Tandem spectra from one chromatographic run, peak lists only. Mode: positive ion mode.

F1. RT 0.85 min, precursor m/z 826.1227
+ (below 5%): 189.0740,206.1005,146.0584,644.0186,624.0323
++ (5-25%): 205.0971,623.0333,203.0526
+++ (25-60%): 188.0703
++++ (above 60% of base peak): 622.0292

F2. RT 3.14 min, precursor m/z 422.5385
++ (5-25%): 393.9756,167.0222
+++ (25-60%): 129.0974
++++ (above 60% of base peak): 149.0101,131.0018

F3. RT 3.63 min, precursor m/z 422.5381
++ (5-25%): 211.1412
+++ (25-60%): 110.0684,167.0224,156.0777,129.0991,233.0318
++++ (above 60% of base peak): 131.0019,149.0119,169.1314

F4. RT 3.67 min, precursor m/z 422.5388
++ (5-25%): 167.0197,129.0985,199.1043,226.1531,227.1019,70.0655,156.0766
+++ (25-60%): 110.0659
++++ (above 60% of base peak): 131.0011,149.0105

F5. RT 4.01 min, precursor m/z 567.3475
++ (5-25%): 129.1022,567.3533,287.1767,155.0800,70.0635,120.0797
+++ (25-60%): 271.0584,169.0978,141.1024
++++ (above 60% of base peak): 286.1747

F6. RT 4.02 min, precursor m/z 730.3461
+ (below 5%): 680.4296
++ (5-25%): 302.1699,622.0278,216.1431,183.1487,185.0924,727.9077,620.8409,728.4113
++++ (above 60% of base peak): 215.1384

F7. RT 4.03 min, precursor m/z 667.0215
+ (below 5%): 558.0130,147.0740,235.1056
++ (5-25%): 623.0323,185.0922,615.3422,213.0873,129.1042,326.1683
++++ (above 60% of base peak): 622.0270

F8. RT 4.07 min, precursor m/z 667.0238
++ (5-25%): 213.0879,185.0910,629.3282,129.1001,310.1405,623.0475,183.1486,635.2994,120.0784
++++ (above 60% of base peak): 622.0265

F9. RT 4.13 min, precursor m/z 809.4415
++ (5-25%): 379.2041,611.8389,465.2351,281.1484,718.8988,620.8362
+++ (25-60%): 169.1324,197.1274,809.4408
++++ (above 60% of base peak): 378.2024

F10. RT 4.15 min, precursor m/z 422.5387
++ (5-25%): 112.9909
+++ (25-60%): 167.0227
++++ (above 60% of base peak): 149.0107,131.0006

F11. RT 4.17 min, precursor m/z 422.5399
++ (5-25%): 297.9854
+++ (25-60%): 167.0227,393.9625
++++ (above 60% of base peak): 131.0021,149.0102

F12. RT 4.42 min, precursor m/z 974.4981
+ (below 5%): 185.0907,263.1033,339.2362,867.9500,235.1047,589.2537
++ (5-25%): 302.1710,216.1406,974.5013
++++ (above 60% of base peak): 215.1383

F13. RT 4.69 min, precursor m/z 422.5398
++ (5-25%): 331.9535,112.9904,393.9713
+++ (25-60%): 167.0230
++++ (above 60% of base peak): 131.0009,149.0099

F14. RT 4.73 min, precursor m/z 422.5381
++ (5-25%): 297.4915,276.4844,337.5015,376.5157,318.4881,393.9788,328.4981,338.5060
+++ (25-60%): 131.0019
++++ (above 60% of base peak): 149.0120

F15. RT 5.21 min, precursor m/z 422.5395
++ (5-25%): 297.4933,307.4891,317.4980,328.4941
+++ (25-60%): 376.5195,167.0236
++++ (above 60% of base peak): 131.0014,149.0128

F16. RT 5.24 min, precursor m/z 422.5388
++ (5-25%): 167.0172
+++ (25-60%): 112.9893
++++ (above 60% of base peak): 131.0011,149.0109

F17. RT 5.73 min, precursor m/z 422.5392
++ (5-25%): 276.4781
+++ (25-60%): 167.0227,317.4925
++++ (above 60% of base peak): 149.0107,131.0010

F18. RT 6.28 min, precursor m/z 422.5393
+++ (25-60%): 98.9746,393.9801
++++ (above 60% of base peak): 167.0236,149.0111,131.0005

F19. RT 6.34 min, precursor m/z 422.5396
++ (5-25%): 393.9737,112.9909
+++ (25-60%): 167.0226
++++ (above 60% of base peak): 131.0012,149.0112

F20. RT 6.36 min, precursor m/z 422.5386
++ (5-25%): 285.2421,313.8636,112.9907
+++ (25-60%): 149.0136,167.0235
++++ (above 60% of base peak): 130.9993

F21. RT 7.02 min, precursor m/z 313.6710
++ (5-25%): 149.0607,112.9913,180.9561,149.0126,139.0305,216.9776,198.9683
+++ (25-60%): 104.1071,130.9999
++++ (above 60% of base peak): 184.0728

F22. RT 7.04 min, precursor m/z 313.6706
++ (5-25%): 130.9989,228.9807,158.0379,112.9908,212.2396,105.0308
+++ (25-60%): 104.1055,149.0115
++++ (above 60% of base peak): 184.0725,149.0602

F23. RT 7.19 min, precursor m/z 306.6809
++ (5-25%): 172.9511
+++ (25-60%): 104.1067,154.9411,198.9681,131.0018,125.0009,258.0423,180.9576,216.9790
++++ (above 60% of base peak): 184.0741

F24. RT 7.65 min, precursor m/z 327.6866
++ (5-25%): 216.9782,112.9916,296.0582,258.0434
+++ (25-60%): 104.1061,131.0002,198.9673,149.0099,180.9570
++++ (above 60% of base peak): 184.0726

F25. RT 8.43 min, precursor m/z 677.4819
+ (below 5%): 337.1052,365.1318
++ (5-25%): 184.0701
++++ (above 60% of base peak): 677.4815

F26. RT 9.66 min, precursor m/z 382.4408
+ (below 5%): 184.0741
++++ (above 60% of base peak): 382.4397

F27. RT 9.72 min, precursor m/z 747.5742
++ (5-25%): 606.5551,388.2915,390.2759,609.5254,364.2644,185.0753
+++ (25-60%): 387.2894,605.5508,361.2736
++++ (above 60% of base peak): 184.0729

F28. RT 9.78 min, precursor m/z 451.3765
+ (below 5%): 451.3164
++++ (above 60% of base peak): 451.3742

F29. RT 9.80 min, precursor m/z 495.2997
+ (below 5%): 495.2110
++ (5-25%): 495.5705
+++ (25-60%): 494.5682
++++ (above 60% of base peak): 495.3004

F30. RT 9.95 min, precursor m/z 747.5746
+ (below 5%): 185.0759
++ (5-25%): 606.5549,390.2785,359.2585,387.2913,609.5219,362.2771
+++ (25-60%): 361.2742,605.5516
++++ (above 60% of base peak): 184.0730

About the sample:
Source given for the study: food metagenome
Acquired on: maXis
Material: Pork_roast_shoulder_raw
Title: Qemistree Food data set with inputs
Tags: food, metabolome, Global FoodOmics
